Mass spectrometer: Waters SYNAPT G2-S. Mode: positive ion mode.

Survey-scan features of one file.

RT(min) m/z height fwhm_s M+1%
9.71 423.197 5.2e2 11 -
9.71 819.288 4.6e2 5 -
9.71 219.134 4.1e2 5 -
9.73 283.128 7.3e2 44 -
9.73 253.154 6.5e2 14 -
9.73 499.117 6.2e2 11 -
9.73 238.038 5.0e2 8 -
9.73 284.120 4.8e2 6 -
9.73 133.097 4.8e2 8 -
9.73 154.086 4.4e2 13 -
9.73 355.068 3.8e2 28 -
9.74 534.096 6.5e2 4 -
9.74 349.136 4.6e2 8 -
9.74 243.044 3.6e2 4 -
9.76 186.022 1.2e3 7 -
9.76 250.037 8.0e2 10 -
9.76 576.755 5.9e2 7 59
9.76 762.219 5.0e2 17 -
9.76 204.032 5.0e2 7 -
9.76 241.271 4.8e2 12 -
9.76 240.232 4.6e2 25 -
9.78 810.373 9.6e2 33 -
9.78 302.945 5.1e2 16 -
9.78 491.085 4.3e2 4 -
9.79 507.059 4.9e2 6 -
9.79 118.086 4.0e2 32 -
9.79 199.108 3.8e2 10 -
9.81 416.859 6.6e2 8 -
9.81 398.068 3.4e2 13 -
9.83 182.987 7.9e2 16 -
9.83 256.927 3.7e2 13 -
9.85 280.963 1.4e3 16 -
9.85 170.081 4.9e2 42 -
9.86 158.951 8.4e2 17 -
9.86 336.893 5.0e2 10 -
9.88 334.337 1.7e3 237 -
9.88 205.118 1.6e3 7 14
9.88 341.046 7.6e2 4 -
9.88 242.161 6.3e2 5 -
9.88 219.134 3.8e2 9 -
9.93 299.110 1.4e3 10 -
9.93 315.083 1.1e3 10 -
9.93 206.044 7.6e2 20 20
9.93 236.149 7.2e2 46 -
9.93 227.110 6.7e2 25 -
9.93 116.070 6.1e2 14 -
9.93 363.164 5.9e2 7 -
9.93 158.092 5.2e2 12 -
9.93 381.146 4.9e2 12 -
9.93 491.085 4.7e2 5 -
9.93 334.148 4.2e2 6 -
9.95 299.149 1.6e3 44 -
9.95 320.132 3.5e2 5 -
9.98 156.065 7.6e2 43 -
9.99 184.073 1.6e3 6 -
9.99 611.182 6.0e2 56 -
10.01 331.146 1.0e3 9 20
10.01 313.138 6.2e2 40 -
10.01 347.122 6.1e2 8 -
10.01 223.143 3.9e2 13 -
10.01 837.233 3.5e2 12 -
10.03 256.118 5.8e2 10 -
10.03 173.081 4.3e2 40 -
10.05 136.931 1.3e3 7 -
10.05 426.933 8.4e2 4 -
10.05 724.339 8.4e2 14 41
10.05 180.102 5.4e2 18 -
10.05 177.957 3.6e2 5 -
10.06 460.960 1.3e3 5 -
10.06 291.001 1.1e3 6 -
10.06 124.991 8.5e2 7 -
10.06 695.337 5.8e2 5 -
10.06 168.980 4.8e2 5 -
10.06 277.127 4.3e2 15 -
10.06 226.180 3.8e2 6 -
10.08 734.976 1.5e3 5 29
10.08 829.028 1.3e3 5 -
10.08 393.981 1.0e3 8 -
10.08 317.017 7.0e2 5 -
10.08 361.006 6.9e2 5 -
10.08 640.927 6.3e2 5 -
10.08 114.066 5.7e2 13 -
10.08 392.022 5.6e2 5 -
10.10 542.952 1.7e3 7 24
10.10 426.002 1.5e3 6 52
10.10 327.018 1.2e3 7 31
10.10 195.050 1.0e3 5 -
10.10 756.949 9.5e2 6 -
10.10 329.989 8.2e2 6 -
10.10 533.999 7.6e2 5 -
10.10 201.956 6.3e2 9 -
10.10 758.955 5.4e2 5 -
10.10 426.973 5.2e2 6 -
10.10 345.153 4.3e2 28 -
10.11 436.987 1.1e3 4 48
10.11 526.011 1.1e3 5 -
10.11 525.511 9.8e2 4 -
10.11 477.986 9.8e2 5 77
10.11 283.028 9.8e2 15 -
10.11 418.013 9.6e2 6 -
10.11 419.013 8.5e2 4 -
10.11 634.473 5.6e2 15 -
10.11 682.498 4.7e2 4 -
10.11 347.029 4.4e2 6 -
10.11 142.043 4.2e2 6 -
10.11 265.019 4.1e2 21 -
10.11 111.010 4.0e2 22 -
10.13 724.334 1.3e3 11 -
10.13 536.997 9.2e2 4 -
10.13 743.970 8.9e2 17 -
10.13 838.957 6.8e2 4 -
10.13 449.199 6.1e2 18 -
10.13 179.991 5.5e2 30 -
10.13 816.972 5.3e2 19 -
10.13 251.981 3.8e2 24 -
10.15 624.951 1.5e3 22 42
10.15 489.030 6.2e2 6 -
10.15 259.117 5.4e2 33 -
10.15 189.023 3.6e2 13 -
10.17 350.930 9.3e2 7 -
10.17 138.964 6.8e2 26 -
10.17 335.951 6.4e2 16 -
10.17 334.961 6.3e2 5 -
10.17 175.995 5.3e2 19 -
10.17 648.918 4.3e2 15 -
10.17 252.977 3.6e2 10 -
10.17 639.302 3.6e2 33 -
10.18 250.979 1.5e3 23 -
10.18 290.145 1.3e3 6 -
10.18 294.969 1.2e3 20 -
10.18 315.084 1.2e3 6 -
10.18 429.109 1.1e3 9 -
10.18 155.070 7.0e2 13 -
10.18 838.945 6.9e2 22 -
10.18 646.920 6.4e2 21 -
10.18 143.969 6.1e2 24 -
10.18 725.338 5.3e2 6 -
10.18 232.969 3.9e2 4 -
10.18 530.901 3.8e2 9 -
10.18 180.986 3.6e2 18 -
10.20 255.133 1.5e3 8 -
10.20 120.953 9.7e2 23 -
10.20 643.107 9.1e2 12 -
10.20 394.972 6.9e2 13 -
10.20 246.133 6.0e2 8 -
10.20 412.953 4.7e2 7 -
10.20 722.925 4.5e2 12 -
10.20 335.027 3.9e2 19 -
10.22 143.019 1.2e3 20 -
10.22 274.040 1.1e3 21 -
10.22 206.990 9.7e2 27 -
10.22 715.186 9.1e2 8 -
10.22 230.989 8.4e2 25 -
10.22 241.103 6.8e2 14 -
10.22 184.045 6.4e2 17 -
10.22 227.008 6.3e2 18 -
10.22 839.949 6.1e2 21 -
10.22 840.945 5.4e2 24 -
10.22 145.028 3.6e2 22 -
10.22 126.010 3.4e2 9 -
10.25 140.055 1.7e3 15 -
10.25 373.008 1.7e3 8 -
10.25 148.024 1.7e3 19 -
10.25 215.003 1.6e3 15 -
10.25 196.993 1.6e3 8 23
10.25 186.030 1.6e3 18 -
10.25 169.046 1.5e3 21 -
10.25 334.949 1.5e3 19 -
10.25 332.984 1.5e3 6 68
10.25 490.026 1.5e3 4 50
10.25 644.492 1.5e3 6 -
10.25 125.008 1.4e3 10 -
10.25 643.494 1.4e3 6 -
10.25 358.016 1.4e3 7 -
10.25 213.036 1.4e3 13 -
10.25 153.003 1.4e3 9 -
10.25 681.996 1.3e3 7 -
10.25 359.013 1.3e3 10 -
10.25 303.039 1.2e3 9 -
10.25 532.998 1.2e3 6 54
10.25 440.982 1.1e3 6 66
10.25 477.986 1.0e3 6 -
10.25 283.030 1.0e3 15 -
10.25 439.983 9.5e2 6 -
10.25 295.013 9.3e2 8 -
10.25 187.027 8.4e2 14 -
10.25 144.031 7.8e2 13 -
10.25 273.044 7.7e2 17 -
10.25 739.005 7.7e2 5 125
10.25 226.010 7.6e2 13 -
10.25 196.010 7.6e2 6 -
10.25 432.993 7.6e2 8 -
10.25 185.041 7.6e2 11 -
10.25 211.022 7.6e2 7 -
10.25 489.971 7.1e2 8 -
10.25 450.965 7.0e2 7 -
10.25 751.992 6.9e2 5 -
10.25 122.045 6.6e2 15 -
10.25 168.049 6.6e2 29 -
10.25 197.008 6.4e2 7 -
